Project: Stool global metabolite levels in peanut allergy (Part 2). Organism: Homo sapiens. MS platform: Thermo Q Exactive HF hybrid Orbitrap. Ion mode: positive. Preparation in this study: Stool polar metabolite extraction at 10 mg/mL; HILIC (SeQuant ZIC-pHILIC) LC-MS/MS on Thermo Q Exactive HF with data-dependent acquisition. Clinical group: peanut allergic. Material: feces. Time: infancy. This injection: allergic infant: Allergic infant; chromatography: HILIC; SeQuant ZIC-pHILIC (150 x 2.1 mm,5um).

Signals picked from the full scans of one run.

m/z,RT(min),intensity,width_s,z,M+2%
475.2163,5.41,1.8e5,21,-,-
298.1748,5.41,1.5e5,17,-,-
506.2812,5.41,1.2e5,22,-,-
268.1190,5.41,1.2e5,9,-,-
456.2326,5.41,1.2e5,29,-,-
390.2638,5.41,1.2e5,13,-,-
426.2322,5.43,5.4e5,28,1,-
440.2525,5.43,3.3e5,27,1,-
366.2119,5.43,2.0e5,11,-,-
573.3166,5.43,1.7e5,15,-,-
427.2352,5.43,1.5e5,8,-,-
284.1588,5.43,1.2e5,11,-,-
146.0815,5.46,5.5e5,33,-,-
109.0321,5.46,3.5e5,15,-,-
187.1081,5.46,2.3e5,24,-,-
347.1940,5.46,2.0e5,9,-,-
300.3369,5.46,2.0e5,13,-,-
262.1650,5.46,1.2e5,12,-,-
330.1645,5.49,7.4e5,30,-,-
214.1070,5.49,3.9e5,23,-,-
394.1323,5.49,3.8e5,43,-,-
298.1295,5.49,2.8e5,31,-,-
124.0643,5.49,1.8e5,23,-,-
211.3704,5.49,1.6e5,10,-,-
273.1075,5.49,1.4e5,12,-,-
117.1025,5.49,1.4e5,9,-,-
212.8388,5.49,1.4e5,12,-,-
444.2441,5.49,1.2e5,21,-,-
217.1184,5.52,4.8e5,31,-,-
240.0866,5.52,4.2e5,26,-,-
490.2322,5.52,1.9e5,15,-,-
361.1719,5.52,1.7e5,20,-,-
162.0763,5.52,1.6e5,20,-,-
334.1964,5.52,1.6e5,19,-,-
247.1113,5.52,1.5e5,31,-,-
250.1293,5.52,1.5e5,6,-,-
312.1542,5.52,1.3e5,17,-,-
229.0820,5.52,1.3e5,10,-,-
248.1498,5.55,4.8e5,28,-,-
168.0658,5.55,3.9e5,24,-,-
298.1272,5.55,2.8e5,38,1,-
235.1861,5.55,2.8e5,13,-,-
239.1226,5.55,2.3e5,5,-,-
460.1781,5.55,2.1e5,23,-,-
230.1019,5.55,2.0e5,45,-,-
737.2826,5.55,2.0e5,29,-,-
413.2412,5.55,1.9e5,21,-,-
366.2157,5.55,1.6e5,18,-,-
124.0651,5.55,1.6e5,15,-,-
650.3013,5.57,7.7e5,23,1,7
150.0666,5.57,4.7e5,20,-,-
183.0767,5.57,4.7e5,21,-,-
461.2119,5.57,3.8e5,15,1,-
242.1130,5.57,3.0e5,31,-,-
264.6358,5.57,2.5e5,36,-,-
327.2121,5.57,2.0e5,36,-,-
124.0145,5.57,2.0e5,23,-,-
390.2130,5.57,1.9e5,16,-,-
86.0606,5.57,1.6e5,6,-,-
263.1393,5.57,1.6e5,8,-,-
551.2814,5.57,1.3e5,11,-,-
552.2692,5.57,1.3e5,6,-,-
366.1788,5.57,1.3e5,20,-,-
429.2341,5.57,1.2e5,18,-,-
130.0865,5.57,1.2e5,13,-,-
390.1641,5.60,7.5e5,79,1,-
650.3046,5.60,6.8e5,34,1,7
461.2162,5.60,3.3e5,16,1,-
528.2692,5.60,3.2e5,33,-,-
224.0592,5.60,2.0e5,24,-,-
331.1967,5.60,1.7e5,18,-,-
460.1836,5.60,1.6e5,9,-,-
265.1377,5.60,1.6e5,8,-,-
389.1809,5.60,1.5e5,13,-,-
144.1021,5.60,1.5e5,6,-,-
259.0918,5.60,1.4e5,13,-,-
117.0549,5.60,1.3e5,9,-,-
95.0610,5.62,4.5e5,16,-,-
248.1484,5.62,3.6e5,44,-,-
280.1384,5.62,3.3e5,38,-,-
377.1436,5.62,2.5e5,23,-,-
242.1219,5.62,2.3e5,39,-,-
213.1230,5.62,2.2e5,48,-,-
459.2446,5.62,1.7e5,17,-,-
274.1769,5.62,1.5e5,18,-,-
366.1746,5.62,1.4e5,18,-,-
167.0564,5.62,1.4e5,8,-,-
278.2111,5.62,1.3e5,6,-,-
357.2395,5.65,6.3e5,36,1,-
206.0815,5.65,2.9e5,24,-,-
148.0972,5.65,2.3e5,19,-,-
144.9825,5.65,2.2e5,21,-,-
377.1472,5.65,2.1e5,18,-,-
374.1727,5.65,1.7e5,36,-,-
456.2507,5.65,1.5e5,18,-,-
240.1012,5.65,1.2e5,13,-,-
357.2367,5.68,6.0e5,28,1,-
247.1296,5.68,3.2e5,24,-,-
324.1971,5.68,2.3e5,29,-,-
324.1549,5.68,1.8e5,13,-,-
